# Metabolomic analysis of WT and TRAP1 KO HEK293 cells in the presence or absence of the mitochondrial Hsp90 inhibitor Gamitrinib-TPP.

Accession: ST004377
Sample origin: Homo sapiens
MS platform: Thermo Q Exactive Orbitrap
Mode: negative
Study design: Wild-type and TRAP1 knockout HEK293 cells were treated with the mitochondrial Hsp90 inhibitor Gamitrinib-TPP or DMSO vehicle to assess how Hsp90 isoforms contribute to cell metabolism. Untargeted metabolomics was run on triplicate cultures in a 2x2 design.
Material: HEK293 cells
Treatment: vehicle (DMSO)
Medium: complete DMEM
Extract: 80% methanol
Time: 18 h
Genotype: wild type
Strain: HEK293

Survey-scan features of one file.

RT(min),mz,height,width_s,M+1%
10.03,354.077,7.2e4,11,-
10.03,283.102,5.3e4,8,-
10.03,332.024,4.6e4,10,-
10.03,119.039,4.5e4,25,-
10.03,179.070,3.4e4,19,-
10.03,221.012,3.2e4,24,-
10.03,104.035,3.0e4,10,-
10.03,155.035,2.8e4,18,-
10.05,144.038,2.1e5,39,-
10.05,132.030,1.8e5,35,-
10.05,447.120,1.3e5,10,-
10.05,179.063,1.1e5,33,-
10.05,150.049,7.9e4,20,-
10.05,273.121,7.3e4,10,-
10.05,387.099,6.3e4,11,-
10.05,272.074,6.1e4,17,-
10.05,436.081,5.2e4,12,-
10.05,370.054,3.9e4,12,-
10.05,202.083,3.8e4,6,-
10.05,122.033,3.4e4,34,-
10.05,283.068,3.4e4,7,-
10.05,113.029,3.1e4,17,-
10.05,212.999,3.1e4,8,-
10.07,211.084,1.1e5,12,-
10.07,161.057,1.1e5,12,-
10.07,83.014,9.8e4,39,-
10.07,349.162,9.1e4,17,-
10.07,288.051,6.8e4,11,-
10.07,205.053,6.0e4,33,-
10.07,119.039,5.8e4,38,-
10.07,381.091,5.3e4,11,-
10.07,529.123,5.1e4,6,-
10.07,220.083,5.0e4,12,-
10.07,458.147,5.0e4,7,-
10.07,341.120,4.2e4,6,-
10.07,203.104,3.5e4,10,-
10.07,144.981,2.7e4,12,-
10.09,463.094,2.9e5,17,19
10.09,282.034,1.8e5,13,-
10.09,162.041,1.2e5,12,-
10.09,190.018,8.8e4,19,-
10.09,304.028,8.5e4,15,-
10.09,305.096,8.0e4,14,-
10.09,147.030,6.7e4,32,-
10.09,142.015,5.8e4,66,-
10.09,518.168,5.3e4,11,-
10.09,392.129,4.2e4,16,-
10.09,107.035,3.9e4,14,-
10.09,209.067,3.5e4,13,-
10.11,74.025,4.3e5,5,-
10.11,290.088,2.4e5,14,14
10.11,299.088,1.7e5,13,-
10.11,135.045,1.5e5,23,-
10.11,152.044,1.5e5,18,-
10.11,228.039,1.3e5,21,-
10.11,131.059,9.5e4,15,-
10.11,198.050,8.1e4,18,-
10.11,452.139,7.6e4,12,-
10.11,135.024,4.8e4,6,-
10.11,132.067,4.7e4,23,-
10.11,325.184,4.4e4,47,-
10.11,522.182,3.7e4,12,-
10.11,220.887,3.2e4,11,-
10.13,436.165,4.2e5,13,13
10.13,188.021,2.7e5,19,-
10.13,365.117,2.6e5,13,24
10.13,361.007,2.2e5,24,18
10.13,589.220,1.0e5,12,-
10.13,132.038,9.8e4,40,-
10.13,89.022,8.5e4,39,-
10.13,387.165,8.4e4,11,-
10.13,89.028,7.3e4,13,-
10.13,462.097,7.3e4,12,-
10.13,360.011,5.7e4,30,-
10.13,81.035,4.1e4,32,-
10.13,520.156,3.6e4,11,-
10.15,125.024,3.6e5,39,-
10.15,316.117,3.3e5,15,12
10.15,95.014,2.5e5,38,-
10.15,261.132,1.7e5,13,-
10.15,311.110,1.5e5,14,-
10.15,546.172,1.4e5,19,-
10.15,179.045,8.2e4,28,-
10.15,545.253,7.5e4,8,-
10.15,245.114,5.4e4,10,-
10.15,142.026,5.0e4,24,-
10.15,166.039,4.9e4,12,-
10.15,215.092,4.5e4,40,-
10.15,676.330,4.0e4,6,-
10.15,118.030,3.9e4,92,-
10.15,445.083,3.5e4,10,-
10.15,241.092,3.1e4,7,-
10.17,131.046,2.7e5,12,-
10.17,392.201,8.7e4,12,-
10.17,250.021,8.2e4,20,-
10.17,567.237,6.5e4,11,-
10.17,136.007,4.1e4,21,-
10.17,145.039,3.2e4,26,-
10.19,240.081,4.3e5,38,23
10.19,118.046,3.0e5,13,-
